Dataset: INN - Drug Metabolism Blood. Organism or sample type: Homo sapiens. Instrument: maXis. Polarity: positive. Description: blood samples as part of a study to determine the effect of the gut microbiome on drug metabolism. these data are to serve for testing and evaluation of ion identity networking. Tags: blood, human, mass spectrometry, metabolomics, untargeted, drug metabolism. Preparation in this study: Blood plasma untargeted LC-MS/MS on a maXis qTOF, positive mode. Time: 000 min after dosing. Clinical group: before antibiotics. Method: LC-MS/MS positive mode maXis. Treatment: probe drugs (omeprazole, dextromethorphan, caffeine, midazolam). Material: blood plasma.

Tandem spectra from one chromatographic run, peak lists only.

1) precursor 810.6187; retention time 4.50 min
50-100%: 184.0750
0-10%: 654.5605 806.5638 125.0002

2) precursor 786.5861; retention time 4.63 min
50-100%: 184.0745
10-50%: 784.5889
0-10%: 783.5308 783.6345 751.2475 587.8687 184.1249 125.0049 96.9688 782.9993 185.0796 651.8087 538.7243 594.2822 737.6973 556.7003 179.1076 595.5960 652.6288 419.1868 665.9525 349.0824 646.9255 768.1915 782.4260 212.1047 782.5591 575.7893

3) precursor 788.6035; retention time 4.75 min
50-100%: 184.0746
10-50%: 786.5977 785.5916 784.5919
0-10%: 185.0730 786.6718 351.1985 750.1940 251.1513 555.1392 491.2735 115.0489 375.2160 375.0651 245.1635 756.3843 744.2499 769.2754 124.9997 535.1481 784.6495 101.0980 420.7826 576.5150 697.2917 723.7132 746.7573 785.3270

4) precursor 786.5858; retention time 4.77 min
50-100%: 184.0747
10-50%: 784.5797
0-10%: 652.9268 752.0561 418.2340 424.7813 767.4532 724.5211 124.9967 784.6483 184.1133 749.6942 185.0293 321.1110 209.1127 401.1104 490.8990 495.0871 710.8846 740.2752 185.0777 545.2948 713.3830 522.3674 768.6752 306.8848 681.9567

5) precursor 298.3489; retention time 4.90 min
50-100%: 298.3510
0-10%: 245.2229 155.1435 281.2523 76.9956 279.2375 215.8805 123.1127 236.9713 142.1370 235.8931 256.9162 243.8969 85.1005 169.1245 109.0988 263.2465 139.0733 139.1132 167.1408 258.9073 254.0971 95.0835

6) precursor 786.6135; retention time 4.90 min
50-100%: 184.0747
10-50%: 784.5874 185.0783
0-10%: 783.5714 281.1859 457.4820 782.5854 387.2660 341.2985 471.3045 408.2425 159.1408 143.0123 766.5173 125.0023 156.1294 486.2692 117.0914 263.1505 746.2026 86.0950 361.0266 703.5859 455.0375 471.9956

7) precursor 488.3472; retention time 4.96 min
50-100%: 488.3430 485.3338
10-50%: 441.3313 153.0915 254.9285 362.2778 449.3765 191.1448 220.1786 325.3367 384.7090 165.1710 330.2483 126.1017 171.1179 310.8313 467.3866 282.0975 443.3748 203.1461 236.0363 249.2270 305.2221 406.1920 445.2904 450.2280 233.1199 293.2107

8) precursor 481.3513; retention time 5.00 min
50-100%: 481.3502
10-50%: 339.2444 340.2517 467.3686 478.3195 429.3517 383.9676 259.2469 423.3403 223.1485 351.2587 479.3463
0-10%: 187.9177 413.0188 445.3223 295.2067 319.2877 221.2216 307.2483 256.1663 333.2364 207.2174 299.2706 237.2258 347.2627 375.2932 465.3663 161.1337

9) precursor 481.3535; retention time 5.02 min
50-100%: 481.3515
10-50%: 339.2530 479.3395 423.3518 177.1304 303.0506 291.2642 331.2589 224.9900 429.3245
0-10%: 309.2020 465.3243 474.6524 205.1583 340.2567 281.2443 411.3111 417.3556 413.3422 476.3892 259.2059 388.3561 396.8136 167.0160 333.2415 448.3323 463.3527 465.3678

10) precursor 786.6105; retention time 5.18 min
50-100%: 184.0750
10-50%: 786.6005
0-10%: 784.5811 185.0786 599.5034 783.5654

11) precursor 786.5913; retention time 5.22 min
50-100%: 184.0746
0-10%: 784.5745 185.0768 782.5653 783.5706 599.5056 724.4978

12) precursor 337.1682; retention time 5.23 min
50-100%: 337.1681
10-50%: 185.0089 239.0545 203.0241 170.9965 225.0412 174.9897 189.0071
0-10%: 199.0260 335.1470 198.9979 229.0382 253.0719 201.0234 195.0714 213.0486 165.0214 241.0544 211.0316 182.9955 253.0483 211.0816 156.9810 181.0573 211.0089 333.1393 227.0478 179.0418

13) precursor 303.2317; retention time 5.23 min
50-100%: 287.2359 149.1333 202.8633 272.1482 297.9025 139.1094 193.2374
10-50%: 191.1085 265.2534 107.0495 217.1624

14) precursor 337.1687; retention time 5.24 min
50-100%: 337.1690
10-50%: 225.0421 239.0608 170.9955 189.0104 335.1550
0-10%: 174.9884 203.0231 335.1801 181.0554 185.0126 333.1332 181.0174 167.0373 211.0298 184.9892 199.0002 227.0459 165.0226 255.0759 153.0236 205.0181 176.9885 195.0683 207.0662 226.0489 179.0100 172.9883

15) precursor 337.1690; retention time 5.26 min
50-100%: 337.1676
10-50%: 170.9956 239.0575 189.0067 185.0125 225.0440 203.0232 174.9952 199.0115 172.9906 253.0725 335.1582 211.0243 181.0536 217.0405 169.0138 221.0896 197.0146 191.0023 187.0078 183.0316 201.0036 241.0577 335.2670 188.0108 176.9905
0-10%: 157.0180 231.0709

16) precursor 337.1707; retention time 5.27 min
50-100%: 337.1700 189.0085
10-50%: 239.0598 225.0408 335.1523 170.9956 185.0161 198.9982 171.0374 193.0332 227.0341 181.0528 140.9917 190.0082 211.0359 227.0567 179.0373 191.0102
0-10%: 165.0215 233.0867 245.0544 223.1085 158.9694 250.1064 187.0285 139.0087 151.0041 211.0791

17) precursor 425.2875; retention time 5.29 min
50-100%: 425.2881
10-50%: 189.1675 387.3248
0-10%: 405.3294 185.9910 279.1299 406.3361 83.0758 209.0138 271.2487 205.1251 423.2871 277.2533 295.9099 277.2111 287.2771 177.0907 393.2908 271.2102 155.0856 212.0371 215.8937 320.8675 388.3242 384.2173 409.1371 193.9948 295.1473

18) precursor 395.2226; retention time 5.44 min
50-100%: 349.1928 313.1731 331.1803 372.2015 367.2026
10-50%: 332.1809 369.2031 315.1671 351.1824 350.1936 170.9941 333.1829 174.9914 185.0104 354.1979 155.0387 173.0159 189.0109 201.0476 287.1259 190.9976 332.7045 187.0048 118.9681 374.2050 172.9558 255.0923 86.0940

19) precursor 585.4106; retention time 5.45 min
50-100%: 361.2332 585.4101
10-50%: 362.2363 583.3920
0-10%: 327.2274 565.3735 583.2463 363.2381 301.2109 411.2878 504.2721 285.1329 418.3112 171.0035 303.1546 326.6501 337.2342 515.4449 583.8926 186.1038 193.1029 275.2384 582.3860 139.1498 269.1460 276.1333 286.1438 323.2018

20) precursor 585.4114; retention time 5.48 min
50-100%: 361.2347 585.4112
10-50%: 362.2351 583.3893
0-10%: 583.2518 297.1198 140.0676 567.4001 583.2934 363.2391 309.2127 339.2450 549.4531 391.3392 507.2931 308.9084 330.8483 582.5082 263.2045 565.3962 548.4394 523.2360 319.0839 413.3016 582.5692

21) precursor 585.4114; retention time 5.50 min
50-100%: 361.2322 585.4146
10-50%: 362.2363 305.2535
0-10%: 565.3880 300.2693 583.3989 525.3192 339.2626 199.0990 307.1160 583.2659 421.3354 506.2916 583.5502 217.0172 567.2867 197.9469 251.1927 501.4377 209.2307 229.2012 242.1536 300.1454 312.1400 539.2632 523.3898 256.2675

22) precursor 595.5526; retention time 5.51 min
50-100%: 595.5479
10-50%: 391.2003 392.2020 393.2010 577.5406
0-10%: 575.4639 373.1972 314.1846 389.1880 165.1309 394.2062 593.4602 407.3867 563.4435 313.3193 575.3563 321.3033 374.1960 391.2856 279.2365 494.2517 297.1051 325.2491 593.4930 311.8960 341.2462 283.0974 470.2869

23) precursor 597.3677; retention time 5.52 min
50-100%: 595.5554 391.2011
10-50%: 597.3617 392.2050 373.1922 339.1719 375.1967 189.0032 393.1971 301.0929 576.4690 595.3811 479.3389 570.1647 392.1690 389.1985 448.3098
0-10%: 478.3427 577.5309 260.0549 595.3372 245.2310 332.1161 139.1109 343.2913 265.2530 371.1685 151.1500

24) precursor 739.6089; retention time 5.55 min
50-100%: 381.3005
10-50%: 184.0761 382.2981
0-10%: 185.0764 736.5726 293.2783 478.3456 563.3730 304.3493 358.1880 527.2985 511.2534 543.4848 573.4271 469.3542 575.4267 427.3470 678.3177 238.1165 499.3870 563.3194 706.2643 342.2867 561.3671 658.0595 735.5820 265.1303 377.2205

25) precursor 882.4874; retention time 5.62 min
50-100%: 882.4849 305.9790
10-50%: 584.3891 861.5272 306.9783 303.9928 327.1053 880.4905 203.8889 504.3489 756.4760 591.3911
0-10%: 459.2708 573.3179 562.0393 249.1679 383.1978 200.1428 289.9782 184.0695 526.3088 675.1439 307.0563 507.3729 628.4777 799.5189 437.1964 614.3800

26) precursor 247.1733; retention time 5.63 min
50-100%: 124.0886
10-50%: 125.0900 247.1710 206.1457 176.1558
0-10%: 137.1321 189.1087 149.0916 165.1123 230.8961

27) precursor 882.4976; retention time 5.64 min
50-100%: 305.9834
10-50%: 246.9107 306.9744
0-10%: 303.9868 159.1409 751.5439 217.1873 619.2618 695.2437 184.0698 299.1165 515.8056 880.5240 399.2826 579.2227 313.2114 590.8966 780.5135 133.0869 192.9778 471.3524 502.3276 544.1757 599.3507 353.1562 655.3264 810.4879 252.0033

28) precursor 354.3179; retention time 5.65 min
50-100%: 331.3077
10-50%: 354.3190 131.0910 295.2844 147.0811 117.0735 313.2833 135.0872 95.0174 332.3096
0-10%: 77.0061 219.1769 113.0802 79.0238 163.1079 225.1998 331.6767 212.0769 257.2262 149.0801 314.3126 351.8336 143.0852 187.0100 204.9785 75.0258 270.2270 132.0943

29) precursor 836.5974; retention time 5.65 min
50-100%: 184.0748
10-50%: 832.5805
0-10%: 834.5980 833.5795 146.9805 774.5228 650.5162 651.5229 773.5090 649.5188 714.3283 440.8922 715.4554 169.8467 834.4818 832.4747 833.5356

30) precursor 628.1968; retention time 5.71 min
50-100%: 355.0726
10-50%: 223.0613 371.1031 299.0547 297.0823 356.0674 359.0294 625.4031 357.0674 373.0968 281.0514 207.0394 372.1004 176.9782 209.0172 267.0025 285.0098 591.3922 263.2473 398.1651 430.0875 299.1514
0-10%: 395.1989 137.0594 446.1197 139.0144 473.3646 325.1388
